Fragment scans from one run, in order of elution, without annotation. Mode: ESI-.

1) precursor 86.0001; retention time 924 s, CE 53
50.155 → 179
52.199 → 180
73.324 → 209
86.000 → 1000

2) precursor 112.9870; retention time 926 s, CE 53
52.987 → 12
68.996 → 1000
79.002 → 19
112.987 → 33

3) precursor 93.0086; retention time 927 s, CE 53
55.114 → 735
61.636 → 851
93.010 → 1000

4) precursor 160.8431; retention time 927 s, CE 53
86.989 → 57
87.063 → 62
91.992 → 89
160.843 → 1000

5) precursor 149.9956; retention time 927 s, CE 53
50.692 → 590
53.014 → 730
75.244 → 685
92.795 → 739
117.439 → 732
149.996 → 1000

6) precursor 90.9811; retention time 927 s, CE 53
50.488 → 891
55.978 → 853
56.163 → 811
57.369 → 822
67.194 → 783
70.328 → 858
71.427 → 1000
72.975 → 947
84.783 → 942

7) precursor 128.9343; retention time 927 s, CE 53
51.380 → 237
59.773 → 294
68.548 → 242
69.657 → 227
84.944 → 1000
91.992 → 493
120.031 → 318

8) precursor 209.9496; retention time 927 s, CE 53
61.988 → 1000
91.992 → 167
114.968 → 109
194.247 → 131

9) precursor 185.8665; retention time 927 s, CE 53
61.988 → 1000
95.969 → 237
107.041 → 252
139.874 → 546

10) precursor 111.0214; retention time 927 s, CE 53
54.920 → 878
60.564 → 935
73.578 → 928
78.837 → 1000

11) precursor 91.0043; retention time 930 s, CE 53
65.650 → 863
67.147 → 726
67.579 → 762
72.145 → 1000
75.750 → 796

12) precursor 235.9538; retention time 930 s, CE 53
52.462 → 32
54.222 → 35
61.988 → 1000
71.206 → 31
91.990 → 59
99.646 → 35
107.277 → 40
125.054 → 32
128.250 → 35
168.410 → 35

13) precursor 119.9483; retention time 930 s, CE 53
51.193 → 44
61.988 → 1000
64.794 → 54
67.591 → 46
68.787 → 50
83.451 → 56
91.993 → 90

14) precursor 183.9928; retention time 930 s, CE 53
53.000 → 73
57.976 → 109
68.996 → 1000
69.999 → 424
91.988 → 87
112.987 → 167
113.990 → 198

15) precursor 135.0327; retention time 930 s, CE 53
65.015 → 471
75.926 → 120
89.025 → 217
91.992 → 306
92.026 → 1000
135.033 → 661

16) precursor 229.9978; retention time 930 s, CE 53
68.996 → 1000
69.999 → 358
81.046 → 105
91.991 → 183
112.987 → 182
113.990 → 212
195.067 → 145

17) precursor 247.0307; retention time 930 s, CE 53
61.988 → 834
64.953 → 862
77.011 → 1000
91.991 → 951
192.858 → 623

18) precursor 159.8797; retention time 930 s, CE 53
58.973 → 196
61.988 → 1000
91.991 → 282
105.952 → 222
141.870 → 506
159.880 → 276

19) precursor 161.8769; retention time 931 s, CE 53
58.901 → 306
63.544 → 304
91.990 → 1000
116.714 → 448
142.500 → 385

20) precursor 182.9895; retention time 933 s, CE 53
68.996 → 1000
112.987 → 232

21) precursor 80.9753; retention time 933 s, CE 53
55.481 → 874
62.094 → 945
65.453 → 1000

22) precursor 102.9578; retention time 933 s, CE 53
56.859 → 772
57.196 → 850
59.752 → 754
66.265 → 833
66.272 → 684
70.261 → 1000
76.933 → 870
82.618 → 824
94.383 → 852

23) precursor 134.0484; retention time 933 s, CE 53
56.599 → 162
91.988 → 235
107.038 → 550
134.049 → 1000

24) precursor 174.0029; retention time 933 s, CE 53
56.062 → 85
61.988 → 1000
66.911 → 81
91.987 → 89
91.993 → 121
101.993 → 85
116.022 → 106
118.113 → 144
139.943 → 98

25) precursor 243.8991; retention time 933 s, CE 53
51.076 → 111
55.953 → 108
61.988 → 1000
63.006 → 123
69.999 → 145
91.990 → 323
120.977 → 116
122.998 → 114
127.030 → 124
166.061 → 125

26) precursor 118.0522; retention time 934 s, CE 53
51.589 → 461
65.910 → 595
73.223 → 546
74.025 → 666
79.478 → 680
80.142 → 581
80.449 → 694
86.514 → 624
91.991 → 1000

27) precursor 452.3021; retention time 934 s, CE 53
51.393 → 410
52.635 → 336
56.350 → 361
58.475 → 363
62.256 → 391
80.405 → 429
91.988 → 944
91.994 → 1000
94.536 → 396
95.574 → 405
122.263 → 405
137.952 → 411

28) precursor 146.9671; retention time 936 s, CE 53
61.988 → 1000

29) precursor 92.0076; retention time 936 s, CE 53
53.874 → 1000

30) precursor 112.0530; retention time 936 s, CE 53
63.050 → 177
112.053 → 1000

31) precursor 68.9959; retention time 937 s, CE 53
53.119 → 1000
58.571 → 933
59.782 → 889

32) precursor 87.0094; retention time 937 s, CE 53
60.509 → 562
63.472 → 667
64.095 → 664
66.322 → 687
69.637 → 702
78.965 → 1000

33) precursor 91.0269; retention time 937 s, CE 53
51.194 → 916
86.699 → 1000

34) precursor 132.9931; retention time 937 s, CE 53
68.996 → 1000
83.186 → 200
91.991 → 287

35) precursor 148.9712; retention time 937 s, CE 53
58.672 → 292
61.225 → 280
61.988 → 918
63.993 → 1000
74.121 → 304
91.993 → 395
99.155 → 334
142.763 → 434

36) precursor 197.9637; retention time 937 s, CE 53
61.988 → 1000
91.990 → 146
135.067 → 90
170.928 → 94

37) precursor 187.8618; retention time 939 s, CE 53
61.988 → 1000
91.989 → 13
110.105 → 12
136.027 → 14
141.869 → 634
159.880 → 423
187.863 → 70

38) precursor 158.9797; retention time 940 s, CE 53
86.877 → 182
91.992 → 191
101.087 → 140
102.990 → 1000
104.946 → 147
130.985 → 416
148.136 → 187

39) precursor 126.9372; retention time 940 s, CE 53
74.069 → 128
82.947 → 1000
84.003 → 129
94.050 → 133
113.930 → 141

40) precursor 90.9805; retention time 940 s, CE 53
53.205 → 765
53.889 → 766
58.512 → 1000
65.047 → 767
67.745 → 829
72.965 → 808

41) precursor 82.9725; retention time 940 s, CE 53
69.289 → 878
71.849 → 974
72.217 → 1000
78.009 → 895

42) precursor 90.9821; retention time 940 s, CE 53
52.330 → 918
57.822 → 888
59.601 → 1000
59.826 → 781
76.809 → 843
77.035 → 984

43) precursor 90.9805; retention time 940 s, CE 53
53.749 → 722
58.496 → 838
64.734 → 800
73.927 → 1000
79.490 → 789
79.681 → 785

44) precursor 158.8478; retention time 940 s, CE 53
61.992 → 109
91.991 → 270
98.063 → 132
102.990 → 1000
130.985 → 547
158.849 → 246

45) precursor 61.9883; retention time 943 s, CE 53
61.988 → 1000

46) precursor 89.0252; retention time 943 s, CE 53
50.764 → 22
50.974 → 21
54.848 → 19
61.275 → 24
65.849 → 27
74.213 → 23
89.025 → 1000

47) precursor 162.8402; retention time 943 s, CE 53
52.326 → 39
54.202 → 43
61.989 → 200
66.509 → 47
69.444 → 45
91.991 → 65
162.841 → 1000

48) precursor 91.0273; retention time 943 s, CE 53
58.517 → 1000
66.473 → 923

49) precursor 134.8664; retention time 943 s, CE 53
65.015 → 547
66.010 → 175
73.983 → 121
89.025 → 332
92.021 → 181
92.026 → 1000
134.867 → 992

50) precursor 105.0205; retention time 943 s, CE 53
52.809 → 135
59.014 → 1000
80.279 → 151
91.091 → 143
101.691 → 161

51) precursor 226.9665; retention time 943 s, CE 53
52.681 → 461
61.988 → 544
91.990 → 1000
96.824 → 467
102.990 → 708
138.218 → 579
153.486 → 546
166.327 → 596

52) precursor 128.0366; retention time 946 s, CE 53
91.993 → 221
128.037 → 1000

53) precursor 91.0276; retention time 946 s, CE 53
51.584 → 736
52.821 → 881
58.627 → 1000
66.475 → 945
74.875 → 851
84.140 → 888

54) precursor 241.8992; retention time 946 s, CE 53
61.988 → 395
71.888 → 53
91.991 → 91
103.921 → 1000
129.996 → 62
149.915 → 64

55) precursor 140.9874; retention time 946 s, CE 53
54.334 → 783
58.829 → 716
61.943 → 735
80.191 → 857
102.354 → 921
112.739 → 867
112.754 → 941
120.572 → 831
136.014 → 1000

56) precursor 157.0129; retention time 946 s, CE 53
51.032 → 309
82.885 → 420
89.025 → 1000
93.021 → 450
117.963 → 423

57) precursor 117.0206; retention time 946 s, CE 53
57.046 → 218
73.030 → 1000
81.036 → 235
91.990 → 354
117.021 → 282

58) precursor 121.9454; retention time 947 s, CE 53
61.988 → 1000
91.991 → 166
94.031 → 151
99.026 → 128

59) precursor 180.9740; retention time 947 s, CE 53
52.210 → 539
59.624 → 596
65.685 → 480
68.050 → 586
73.175 → 612
74.039 → 644
92.921 → 1000
138.247 → 717

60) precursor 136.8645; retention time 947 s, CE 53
80.071 → 302
81.922 → 333
91.992 → 500
93.035 → 375
136.864 → 1000

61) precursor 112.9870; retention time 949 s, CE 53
51.956 → 12
68.996 → 1000
91.992 → 25
112.987 → 40

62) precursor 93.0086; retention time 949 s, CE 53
87.918 → 1000

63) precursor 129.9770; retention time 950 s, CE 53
55.063 → 24
61.988 → 1000
91.991 → 34
103.063 → 26

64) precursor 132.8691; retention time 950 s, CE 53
66.062 → 97
68.996 → 458
91.991 → 179
132.869 → 1000

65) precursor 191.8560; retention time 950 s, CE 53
53.968 → 75
55.890 → 77
61.988 → 1000
62.931 → 76
145.864 → 388
163.874 → 307

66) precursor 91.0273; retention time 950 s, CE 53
51.040 → 863
51.590 → 708
54.379 → 1000
55.291 → 691

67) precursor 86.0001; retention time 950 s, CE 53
51.821 → 251
52.153 → 263
58.932 → 245
61.474 → 206
64.628 → 248
86.000 → 1000

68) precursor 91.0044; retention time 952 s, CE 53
88.933 → 1000

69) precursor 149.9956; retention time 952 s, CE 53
50.210 → 626
50.212 → 666
51.245 → 595
68.506 → 753
91.992 → 1000
100.000 → 750
113.750 → 758
149.995 → 962

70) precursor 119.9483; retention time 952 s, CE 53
56.897 → 37
61.988 → 1000
66.037 → 41
69.996 → 47
91.991 → 72

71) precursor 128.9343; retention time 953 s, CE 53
53.942 → 243
62.399 → 244
62.561 → 232
67.227 → 207
79.829 → 293
84.944 → 1000
92.790 → 283
121.238 → 245

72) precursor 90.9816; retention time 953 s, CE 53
54.726 → 850
57.330 → 891
81.594 → 1000

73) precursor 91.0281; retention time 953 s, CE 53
62.498 → 966
81.658 → 991
87.094 → 1000

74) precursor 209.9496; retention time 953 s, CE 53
61.988 → 1000
91.990 → 108
140.084 → 59
145.136 → 52
156.191 → 56
209.950 → 74

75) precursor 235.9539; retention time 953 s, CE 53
58.990 → 46
61.988 → 1000
91.988 → 59
91.993 → 50
122.920 → 50
168.178 → 75
206.938 → 57

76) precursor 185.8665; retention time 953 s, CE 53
57.976 → 177
59.900 → 111
61.988 → 1000
65.975 → 146
91.993 → 134
139.875 → 574
157.885 → 329

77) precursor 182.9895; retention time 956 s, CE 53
68.996 → 1000
112.987 → 261

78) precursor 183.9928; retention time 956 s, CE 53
57.976 → 160
65.931 → 82
68.996 → 1000
69.999 → 536
91.993 → 115
113.990 → 176

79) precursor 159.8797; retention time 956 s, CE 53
59.091 → 190
61.988 → 705
75.087 → 174
141.870 → 1000
159.880 → 586

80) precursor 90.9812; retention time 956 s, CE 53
65.444 → 947
79.035 → 1000

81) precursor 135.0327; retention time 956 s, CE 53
60.040 → 96
65.015 → 434
66.010 → 215
84.896 → 110
89.025 → 148
92.026 → 1000
113.903 → 106
135.033 → 455

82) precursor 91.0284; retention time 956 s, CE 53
52.017 → 855
66.381 → 1000
67.930 → 842

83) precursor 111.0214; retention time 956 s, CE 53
50.881 → 539
54.975 → 465
63.522 → 535
68.440 → 582
71.450 → 589
77.533 → 585
91.992 → 1000
97.379 → 565
111.021 → 838

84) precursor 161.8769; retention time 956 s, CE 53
61.988 → 334
100.032 → 439
120.891 → 461
143.866 → 1000
161.878 → 735

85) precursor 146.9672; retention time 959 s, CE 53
61.988 → 1000

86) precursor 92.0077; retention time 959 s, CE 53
68.178 → 793
71.442 → 711
86.697 → 1000

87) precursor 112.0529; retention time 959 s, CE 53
61.907 → 181
110.148 → 216
112.053 → 1000

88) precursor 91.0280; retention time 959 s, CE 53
52.234 → 861
62.326 → 1000
67.307 → 920
75.489 → 946

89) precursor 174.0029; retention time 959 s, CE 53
59.043 → 81
61.988 → 1000
91.991 → 173
99.125 → 109

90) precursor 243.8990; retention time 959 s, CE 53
56.135 → 82
61.988 → 1000
75.616 → 86
94.760 → 104
119.327 → 93
130.420 → 109
162.842 → 113

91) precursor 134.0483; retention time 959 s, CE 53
71.094 → 165
85.936 → 168
91.058 → 184
91.989 → 251
91.994 → 256
92.026 → 234
107.037 → 482
134.049 → 1000

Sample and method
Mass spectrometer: Thermo Q Exactive Orbitrap
Sample: run type: blank
Dataset: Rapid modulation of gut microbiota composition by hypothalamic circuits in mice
